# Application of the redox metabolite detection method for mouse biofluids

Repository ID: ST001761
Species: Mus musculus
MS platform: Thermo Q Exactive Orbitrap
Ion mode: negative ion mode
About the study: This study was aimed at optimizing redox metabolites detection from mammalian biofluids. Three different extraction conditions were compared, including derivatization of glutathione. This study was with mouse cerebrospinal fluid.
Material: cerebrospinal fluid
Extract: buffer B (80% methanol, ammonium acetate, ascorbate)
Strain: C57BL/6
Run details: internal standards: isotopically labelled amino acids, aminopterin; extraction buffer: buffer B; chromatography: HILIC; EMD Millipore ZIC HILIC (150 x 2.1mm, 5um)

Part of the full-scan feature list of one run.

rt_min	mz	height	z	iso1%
7.77	187.025	9.2e5	1	7
7.77	136.033	5.6e5	-	-
7.77	175.025	5.4e5	1	6
7.77	142.999	4.5e5	1	5
7.77	121.030	3.0e5	-	-
7.77	261.025	2.6e5	1	10
7.77	226.997	2.6e5	1	9
7.77	76.970	2.5e5	-	-
7.77	80.917	2.5e5	-	-
7.77	117.019	2.4e5	-	-
7.77	99.009	1.7e5	-	-
7.80	173.009	5.8e6	1	7
7.80	167.021	7.9e5	-	-
7.80	201.052	4.1e5	1	9
7.80	202.036	3.1e5	1	7
7.80	92.928	2.7e5	-	-
7.80	154.999	2.6e5	1	7
7.80	94.925	2.1e5	-	-
7.80	132.868	1.8e5	-	-
7.82	394.966	2.4e6	1	16
7.82	249.042	6.9e5	1	7
7.82	248.046	2.0e5	-	-
7.82	307.048	2.0e5	1	9
7.82	306.986	1.8e5	-	-
7.82	195.811	1.7e5	-	-
7.84	239.004	3.5e5	-	-
7.85	163.025	3.8e5	-	-
7.90	75.009	1.0e6	-	-
7.92	117.019	6.5e5	-	-
7.92	279.069	2.2e5	-	-
7.92	134.988	1.8e5	-	-
7.95	135.019	1.9e5	-	-
7.97	135.072	1.9e5	-	-
8.00	135.024	1.5e6	-	-
8.00	135.035	1.1e6	-	-
8.00	135.022	4.3e5	-	-
8.00	170.053	2.1e5	-	-
8.02	279.053	4.8e7	1	8
8.02	278.057	1.2e7	-	-
8.02	313.023	2.1e6	1	9
8.02	89.024	1.2e6	-	-
8.02	394.966	8.3e5	1	16
8.05	135.030	2.3e8	1	5
8.05	271.067	1.4e6	1	8
8.05	96.970	1.3e6	-	-
8.05	91.022	8.6e5	-	-
8.05	98.967	5.7e5	-	-
8.05	391.001	2.9e5	1	17
8.05	71.014	2.6e5	-	-
8.05	295.013	2.0e5	-	-
8.07	194.986	2.9e5	-	-
8.07	445.051	1.9e5	-	-
8.09	309.023	2.0e5	-	-
8.10	135.025	1.5e6	-	-
8.10	135.039	2.8e5	-	-
8.10	429.074	2.0e5	1	26
8.10	603.071	1.8e5	-	-
8.12	351.008	2.5e5	-	-
8.12	293.049	3.9e6	1	11
8.12	135.036	1.4e6	-	-
8.12	135.025	1.3e6	-	-
8.12	192.989	7.8e5	-	-
8.12	451.069	5.4e5	-	-
8.12	279.069	3.1e5	-	-
8.12	135.072	2.5e5	-	-
8.12	197.808	2.5e5	-	-
8.14	394.965	6.0e5	1	15
8.24	394.965	7.6e5	1	16
8.27	135.025	3.0e5	-	-
8.30	136.034	1.2e6	-	-
8.30	91.022	8.3e5	-	-
8.30	157.012	2.3e5	-	-
8.32	325.095	2.1e5	1	11
8.32	89.024	7.1e5	-	-
8.32	121.030	3.1e5	-	-
8.35	279.053	1.4e7	1	9
8.35	394.966	8.6e6	1	15
8.35	278.057	3.7e6	-	-
8.35	187.025	3.5e6	-	-
8.35	135.971	2.2e6	1	2
8.35	249.042	1.2e6	-	-
8.35	185.009	1.2e6	-	-
8.35	105.019	9.6e5	-	-
8.35	153.997	8.5e5	-	-
8.35	306.986	7.4e5	-	-
8.35	257.982	6.2e5	-	-
8.35	154.999	4.4e5	-	-
8.35	197.987	4.3e5	1	10
8.35	200.020	3.7e5	-	-
8.35	197.808	3.6e5	-	-
8.35	327.036	3.3e5	-	-
8.35	248.046	3.2e5	-	-
8.35	86.000	2.5e5	-	-
8.35	195.811	2.4e5	-	-
8.35	100.986	2.4e5	-	-
8.35	135.025	2.0e5	-	-
8.35	169.014	2.0e5	-	-
8.35	169.992	1.8e5	-	-
8.35	132.868	1.8e5	-	-
8.35	237.125	1.8e5	1	10
8.40	181.072	4.5e5	1	6
8.42	275.041	2.7e5	-	-
8.47	279.053	4.0e6	1	9
8.47	278.057	9.8e5	-	-
8.47	136.033	7.0e5	-	-
8.50	394.965	2.6e6	1	16
8.50	187.025	6.9e5	-	-
8.50	185.009	4.3e5	-	-
8.50	249.042	3.7e5	-	-
8.50	306.985	1.9e5	-	-
8.52	155.994	3.5e5	1	6
8.60	91.022	8.6e5	-	-
8.60	113.024	4.4e5	-	-
8.60	121.030	3.3e5	-	-
8.62	308.099	7.6e5	1	11
8.67	111.009	1.7e5	-	-
8.70	394.966	1.2e6	1	14
8.70	195.051	5.7e5	1	8
8.70	298.115	2.7e5	1	9
8.72	279.053	1.0e6	1	8
8.72	278.057	2.4e5	-	-
8.72	215.033	5.0e6	1	7
8.72	94.981	2.8e6	-	-
8.72	165.041	1.0e6	1	5
8.72	118.051	5.4e5	-	-
8.72	123.061	3.1e5	-	-
8.72	76.970	2.8e5	-	-
8.77	71.014	3.9e5	1	7
8.82	279.053	2.3e6	1	9
8.82	154.062	7.5e5	1	7
8.82	278.057	6.1e5	-	-
8.85	163.074	1.2e6	-	-
8.85	119.035	2.0e5	-	-
8.85	110.025	1.8e5	-	-
8.87	179.056	7.3e5	-	-
8.87	101.024	4.5e5	-	-
8.87	124.007	3.2e5	-	-
8.89	279.053	4.1e6	1	9
8.89	394.965	3.2e6	1	16
8.89	323.079	1.1e6	-	-
8.89	278.057	1.0e6	-	-
8.89	322.083	3.1e5	-	-
8.89	306.985	2.5e5	-	-
8.89	249.042	2.4e5	-	-
8.90	113.024	8.2e5	-	-
8.90	185.009	4.3e5	-	-
8.90	265.148	2.7e5	-	-
8.92	367.106	3.5e6	1	12
8.92	366.110	8.3e5	-	-
8.92	283.030	2.7e5	1	6
8.92	547.169	2.4e5	1	26
8.93	143.035	2.2e5	-	-
8.93	86.025	1.6e5	-	-
8.95	89.024	1.2e6	1	3
8.95	71.014	4.4e5	-	-
8.95	161.046	2.7e5	-	-
8.95	88.040	2.5e5	-	-
8.95	87.009	2.1e5	-	-
8.95	174.017	1.7e5	-	-
8.98	165.019	3.6e5	1	9
8.99	279.053	9.4e5	1	9
8.99	278.057	2.4e5	-	-
9.00	175.025	7.9e6	1	7
9.00	121.030	3.4e5	-	-
9.00	115.004	2.7e5	-	-
9.00	85.030	1.9e5	-	-
9.03	94.981	2.9e6	-	-
9.03	124.007	1.2e6	1	3
9.03	207.986	4.1e5	1	8
9.03	363.074	3.8e5	1	13
9.08	127.051	3.0e5	-	-
9.10	279.053	3.8e5	1	9
9.13	186.005	1.8e7	1	7
9.13	114.020	1.0e7	1	4
9.13	362.037	1.7e6	1	11
9.13	394.999	1.1e6	1	13
9.13	373.017	3.2e5	1	14
9.13	142.015	2.1e5	-	-
9.13	95.980	1.8e5	-	-
9.15	333.001	1.7e5	-	-
9.20	128.035	5.4e5	1	6
9.20	354.056	4.6e5	1	12
9.20	376.038	1.8e5	-	-
9.25	145.062	9.5e6	1	6
9.25	325.126	3.3e5	1	16
9.28	127.051	7.1e5	-	-
9.30	135.030	6.4e6	-	-
9.30	279.053	2.8e6	1	8
9.30	394.966	2.1e6	1	16
9.30	167.044	9.1e5	1	6
9.30	278.057	6.9e5	-	-
9.30	185.009	3.1e5	-	-
9.30	313.023	2.8e5	-	-
9.30	187.025	2.6e5	-	-
9.33	91.022	7.8e5	-	-
9.33	313.113	7.2e5	-	-
9.35	121.030	2.9e5	-	-
9.35	207.036	2.2e5	-	-
9.40	394.966	3.4e6	1	16
9.40	279.053	4.3e5	-	-
9.40	306.985	2.9e5	1	12
9.40	203.020	1.7e5	-	-
9.43	341.109	1.8e5	-	-
9.50	199.025	6.1e5	1	11
9.58	121.030	2.9e5	-	-
9.60	279.053	6.7e5	-	-
9.60	135.030	4.1e6	-	-
9.60	394.966	2.5e6	1	16
9.60	100.986	2.2e5	-	-
9.65	174.041	5.3e5	1	6
9.68	89.024	4.4e5	-	-
9.70	152.060	5.7e5	-	-
9.70	104.035	3.3e5	-	-
9.73	129.019	3.1e5	-	-
9.78	94.981	2.7e6	-	-
9.80	279.053	5.0e5	-	-
9.85	394.966	1.6e6	1	14
9.85	137.041	5.5e5	-	-
9.85	304.068	3.0e5	1	17
9.93	90.971	2.6e5	-	-
9.93	171.007	1.7e5	-	-
9.95	143.108	5.7e5	-	-
9.98	89.024	4.6e5	-	-
10.00	147.030	9.0e5	1	5
10.00	191.020	4.5e5	-	-
10.00	115.004	1.8e5	-	-
10.04	239.115	2.6e5	1	14
10.08	117.019	2.5e5	-	-
10.11	394.966	2.0e6	-	-
10.11	164.057	1.8e6	1	5
10.15	129.019	4.0e5	1	6
10.19	135.030	1.2e6	-	-
10.19	172.958	9.1e5	-	-
10.19	231.051	2.1e5	1	16
10.21	395.969	3.0e5	-	-
10.22	156.943	2.1e5	-	-
10.26	154.948	2.9e5	-	-
10.30	135.030	1.4e6	-	-
10.30	279.053	8.1e5	-	-
10.30	278.057	2.3e5	-	-
10.33	103.004	2.9e5	-	-
10.37	94.981	2.4e6	-	-
10.41	115.077	2.9e5	-	-
10.43	247.031	1.8e5	-	-
10.44	91.022	8.0e5	-	-
10.48	103.004	5.7e5	-	-
10.51	198.986	3.5e5	1	7
10.55	105.019	2.1e6	1	3
10.61	394.966	2.5e6	1	16
10.61	306.986	1.7e5	1	12
10.66	133.014	1.0e6	1	5
10.66	75.009	4.8e5	-	-
10.77	105.019	1.8e6	-	-
10.77	136.033	5.6e5	-	-
10.77	217.036	2.4e5	1	7
10.77	177.004	2.1e5	-	-
10.81	121.030	2.9e5	-	-
10.83	392.016	1.9e5	-	-
10.84	94.981	2.5e6	-	-
10.84	179.056	8.8e5	1	7
10.84	393.012	7.7e5	1	13
10.84	228.997	5.6e5	1	7
10.84	89.024	4.0e5	-	-
10.84	115.077	3.1e5	1	11
10.84	96.970	2.5e5	-	-
10.88	135.030	2.3e7	1	4
10.88	207.015	5.0e6	1	7
10.88	157.012	3.2e5	-	-
10.88	104.035	3.1e5	-	-
10.88	459.001	3.0e5	1	15
10.90	423.023	4.6e6	1	16
10.90	422.027	1.1e6	-	-
10.90	437.019	4.0e5	1	17
10.90	351.038	2.6e5	-	-
10.92	310.989	2.0e5	1	9
10.99	176.020	6.4e5	1	7
10.99	104.035	5.9e5	-	-
11.06	147.030	2.0e5	-	-
11.21	100.986	1.7e5	-	-
11.24	91.022	7.8e5	-	-
11.28	118.999	4.3e5	1	4
11.35	154.948	2.4e5	-	-
11.35	129.019	1.7e5	-	-
11.39	172.958	7.8e5	-	-
11.54	394.966	3.6e6	1	16
11.54	175.025	4.2e5	-	-
11.54	306.986	3.2e5	1	8
11.57	88.988	4.9e5	-	-
11.65	288.950	1.2e6	-	-
11.65	270.939	2.2e5	-	-
11.65	117.019	2.0e5	-	-
11.68	88.988	1.1e6	1	3
11.68	135.030	7.2e5	-	-
11.68	210.972	6.4e5	-	-
11.68	287.953	2.6e5	-	-
11.68	366.928	1.9e5	1	23
11.68	209.976	1.7e5	-	-
11.76	118.942	3.0e5	-	-
11.83	138.971	1.0e6	1	2
11.87	96.960	9.6e5	-	-
11.87	216.910	2.0e5	-	-
11.90	118.942	3.8e5	-	-
11.90	173.009	2.9e5	1	7
11.90	129.019	2.9e5	-	-
11.90	158.935	1.6e5	-	-
11.94	94.981	2.3e6	-	-
11.94	91.022	8.3e5	1	3
11.94	115.076	3.1e5	-	-
11.97	135.030	9.3e5	-	-
12.08	191.020	4.2e5	1	6
12.19	394.966	2.9e6	1	15
12.19	306.986	2.2e5	1	13
12.27	121.030	2.8e5	-	-
12.27	156.943	2.1e5	-	-
12.30	135.030	1.8e6	1	4
12.30	90.971	2.4e5	-	-
12.38	91.022	8.6e5	-	-
12.38	115.076	3.3e5	-	-
12.52	94.981	2.2e6	-	-
12.52	89.024	3.3e5	-	-
12.52	156.943	2.4e5	-	-
12.52	147.030	1.8e5	-	-
12.56	115.076	3.0e5	-	-
12.78	117.019	1.8e5	-	-
12.81	121.030	2.7e5	-	-
12.89	394.966	1.3e6	1	16
12.92	115.076	2.9e5	1	10
13.07	135.030	9.2e5	-	-
13.07	121.030	2.7e5	-	-
13.18	135.030	6.2e5	-	-
13.22	121.030	2.6e5	-	-
13.25	91.022	8.0e5	-	-
13.25	89.024	3.6e5	-	-
13.29	115.076	3.1e5	-	-
13.40	121.030	2.6e5	-	-
13.43	115.076	3.0e5	-	-
13.43	100.986	2.0e5	-	-
13.43	222.915	1.9e5	-	-
13.69	135.030	1.3e6	-	-
13.69	135.971	9.7e5	-	-
13.69	100.986	2.0e5	-	-
13.84	154.948	2.6e5	-	-
13.91	135.030	4.9e5	-	-
13.95	129.019	1.6e5	-	-
13.98	128.035	1.8e5	-	-
14.01	91.022	7.6e5	-	-
14.06	172.958	7.6e5	-	-
14.16	145.098	3.8e5	1	8
14.21	115.076	2.7e5	-	-
14.23	91.022	7.6e5	-	-
14.23	135.030	5.3e5	-	-
14.26	121.030	2.7e5	-	-
14.26	117.019	1.8e5	-	-
14.69	91.022	7.6e5	-	-
14.74	394.965	1.2e6	1	15
14.76	183.113	3.7e5	-	-
14.79	173.104	2.6e5	1	8
14.84	115.076	2.8e5	-	-
14.84	128.035	1.8e5	-	-
14.91	135.030	4.3e5	-	-
14.94	121.030	2.5e5	-	-
14.99	91.022	8.4e5	-	-
14.99	115.076	3.0e5	-	-
15.11	135.030	4.9e5	1	6
15.19	121.030	2.4e5	-	-
15.24	115.076	2.7e5	-	-
15.47	394.965	1.0e6	1	17
15.64	89.025	3.5e5	-	-
15.64	121.030	2.7e5	-	-
15.64	94.993	1.8e5	-	-
15.67	91.022	8.0e5	1	3
15.72	135.030	4.0e5	-	-
15.82	143.108	5.0e5	-	-
15.82	115.077	2.9e5	-	-
15.87	94.981	1.8e6	-	-
15.92	135.030	3.4e5	1	7
15.99	394.966	4.1e6	1	15
15.99	91.022	7.6e5	-	-
15.99	306.986	2.6e5	1	11
15.99	94.993	2.2e5	-	-
16.04	89.025	3.0e5	-	-
16.07	91.022	7.9e5	-	-
16.07	128.035	1.9e5	-	-
16.20	121.030	2.5e5	-	-
16.22	135.030	3.5e5	-	-
16.25	396.961	1.7e5	-	-
16.40	135.971	3.8e5	-	-
16.45	91.022	7.8e5	-	-
16.47	135.030	3.5e5	-	-
16.47	110.025	2.0e5	-	-
16.47	117.019	1.8e5	-	-
16.47	128.036	1.8e5	-	-
16.50	135.971	4.4e5	-	-
16.55	115.077	2.9e5	-	-
16.57	94.993	2.2e5	-	-
16.57	156.943	2.2e5	-	-
16.62	172.958	4.8e5	-	-
16.62	135.971	4.3e5	-	-
16.65	91.022	7.3e5	-	-
16.67	121.030	2.5e5	-	-
